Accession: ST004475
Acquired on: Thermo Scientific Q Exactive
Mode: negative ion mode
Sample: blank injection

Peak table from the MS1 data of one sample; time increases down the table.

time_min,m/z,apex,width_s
9.09,189.040,5.5e4,20
9.09,120.988,3.6e4,6
9.09,158.993,2.8e4,10
9.10,96.976,1.3e5,35
9.10,122.031,5.5e4,39
9.10,105.955,2.8e4,13
9.10,107.013,1.8e4,30
9.11,123.027,2.1e5,41
9.12,141.071,2.1e5,8
9.12,105.955,4.2e4,21
9.12,121.039,3.5e4,4
9.12,83.012,2.5e4,16
9.13,177.040,5.5e4,24
9.13,118.023,4.3e4,9
9.14,140.963,2.3e5,6
9.14,175.025,5.9e4,16
9.14,118.993,5.5e4,4
9.14,120.988,4.9e4,12
9.14,83.001,4.6e4,9
9.14,123.036,2.3e4,10
9.14,136.863,2.2e4,7
9.14,154.940,1.8e4,67
9.19,162.893,5.8e4,22
9.19,160.893,3.8e4,25
9.20,159.894,3.8e4,22
9.21,118.994,4.8e4,6
9.22,140.964,2.2e5,6
9.23,158.893,2.2e4,24
9.23,164.895,2.1e4,22
9.24,156.895,3.3e4,22
9.24,123.036,2.5e4,16
9.24,161.894,2.2e4,24
9.25,198.954,4.4e4,52
9.25,104.007,2.3e4,21
9.25,204.904,2.0e4,27
9.27,141.070,2.3e5,6
9.27,155.063,1.9e4,162
9.29,120.988,4.2e4,6
9.30,83.001,3.8e4,6
9.31,204.942,3.2e4,14
9.32,141.071,2.2e5,8
9.32,171.911,5.9e4,21
9.32,238.913,2.8e4,12
9.32,236.953,2.3e4,14
9.32,141.928,1.8e4,16
9.34,140.963,2.2e5,4
9.34,114.934,1.4e5,14
9.34,118.993,4.6e4,4
9.34,114.949,1.9e4,17
9.35,161.914,6.9e4,14
9.35,162.931,5.9e4,12
9.35,135.895,4.7e4,13
9.35,162.934,3.2e4,13
9.35,331.176,2.0e4,42
9.35,137.892,1.9e4,7
9.36,136.892,1.4e5,12
9.36,194.906,9.8e4,15
9.36,156.945,7.6e4,14
9.36,118.924,3.5e4,14
9.36,217.108,2.5e4,11
9.36,132.900,2.4e4,12
9.37,118.927,7.9e4,14
9.38,115.921,9.0e4,14
9.38,174.934,6.8e4,13
9.38,142.925,6.4e4,14
9.38,115.004,6.4e4,22
9.38,132.924,2.9e4,14
9.38,118.933,2.6e4,12
9.38,116.889,2.3e4,11
9.40,96.977,1.9e4,53
9.41,142.944,2.1e4,17
9.42,140.964,2.1e5,11
9.44,120.988,4.1e4,14
9.45,243.899,5.5e4,33
9.45,83.001,4.3e4,7
9.45,245.895,2.4e4,33
9.45,154.940,1.9e4,25
9.48,220.991,2.0e4,38
9.49,160.939,2.0e4,8
9.50,120.988,5.0e4,11
9.50,83.050,3.2e4,5
9.51,140.963,2.2e5,8
9.52,141.070,2.2e5,12
9.52,156.999,5.7e4,49
9.55,136.863,1.9e4,5
9.56,364.961,1.9e4,11
9.57,282.958,5.6e4,11
9.58,140.964,2.3e5,4
9.60,224.916,2.7e4,7
9.61,140.963,2.1e5,3
9.61,83.001,4.6e4,13
9.63,97.000,1.5e5,4
9.64,136.863,2.4e4,7
9.65,119.077,4.6e4,6
9.65,105.955,4.1e4,8
9.66,97.000,2.1e5,7
9.66,141.071,2.0e5,2
9.66,123.036,2.6e4,26
9.67,161.009,2.6e4,19
9.68,96.939,1.9e5,2
9.71,118.993,4.6e4,4
9.72,194.937,2.9e4,16
9.73,140.963,2.1e5,5
9.73,118.994,5.2e4,5
9.74,78.936,7.5e4,5
9.78,156.998,4.9e4,4
9.78,111.009,3.3e4,45
9.78,136.863,2.2e4,8
9.78,197.895,2.1e4,26
9.78,232.902,2.0e4,41
9.79,314.905,2.1e5,40
9.79,191.020,1.9e5,33
9.79,196.895,1.8e5,23
9.79,78.937,7.8e4,3
9.79,217.108,2.8e4,47
9.79,576.805,2.1e4,35
9.79,202.932,2.0e4,16
9.79,652.800,1.9e4,30
9.79,187.107,1.8e4,216
9.80,292.923,1.7e5,25
9.80,254.959,4.6e4,58
9.80,138.971,2.4e4,28
9.80,186.965,2.3e4,18
9.80,137.072,1.9e4,87
9.80,141.035,1.9e4,16
9.81,140.977,4.7e4,31
9.81,158.925,4.3e4,21
9.82,78.981,6.8e4,4
9.83,140.963,2.1e5,5
9.85,98.974,2.0e5,42
9.85,280.910,2.4e4,59
9.85,196.951,1.9e4,32
9.86,141.071,2.1e5,13
9.86,412.882,1.2e5,26
9.86,119.077,5.2e4,9
9.86,554.823,3.6e4,29
9.86,121.073,2.7e4,16
9.86,390.900,2.4e4,21
9.86,630.818,2.2e4,19
9.87,336.887,1.4e5,54
9.87,198.918,9.7e4,56
9.87,434.864,7.9e4,43
9.87,156.998,5.6e4,6
9.87,196.976,5.3e4,23
9.87,80.963,5.2e4,33
9.87,83.049,4.5e4,9
9.88,174.947,2.0e5,46
9.88,254.913,4.8e4,27
9.88,510.859,3.3e4,25
9.89,140.963,2.1e5,3
9.89,141.070,1.7e5,4
9.89,456.846,5.3e4,47
9.89,121.039,3.4e4,4
9.89,136.863,2.4e4,8
9.89,91.030,1.8e4,69
9.90,78.936,7.8e4,5
9.90,118.993,5.0e4,19
9.90,532.841,4.7e4,26
9.90,312.172,2.2e4,166
9.90,154.940,2.1e4,164
9.90,98.949,1.8e4,189
9.90,498.845,1.8e4,48
9.91,122.025,4.4e4,237
9.91,123.035,2.1e4,4
9.92,200.943,4.7e4,77
9.93,105.955,3.8e4,10
9.94,378.886,1.8e4,29
9.95,78.982,6.4e4,5
9.95,156.998,6.0e4,9
9.95,119.077,4.4e4,5
9.97,78.936,7.5e4,4
9.98,140.964,2.1e5,5
9.98,83.001,4.5e4,19
9.99,136.863,3.1e4,8
10.00,141.070,2.0e5,4
10.00,96.939,1.9e5,5
10.00,140.963,1.4e5,4
10.00,78.981,6.7e4,13
10.01,105.955,4.1e4,2
10.02,78.937,5.5e4,12
10.02,182.921,1.9e4,15
10.03,478.828,2.4e4,27
10.04,141.070,2.1e5,9
10.04,96.940,8.1e4,4
10.05,140.964,2.1e5,5
10.05,123.036,2.8e4,9
10.05,136.863,2.4e4,5
10.05,198.983,2.0e4,50
10.07,121.039,3.9e4,6
10.08,430.390,2.1e4,167
10.09,156.998,5.3e4,3
10.11,96.960,1.9e5,2
10.15,119.076,5.1e4,18
10.16,136.863,2.3e4,5
10.17,140.964,1.8e5,2
10.17,118.994,4.5e4,14
10.17,120.989,2.2e4,13
10.18,105.955,3.8e4,10
10.18,400.868,1.9e4,35
10.19,97.000,2.2e5,2
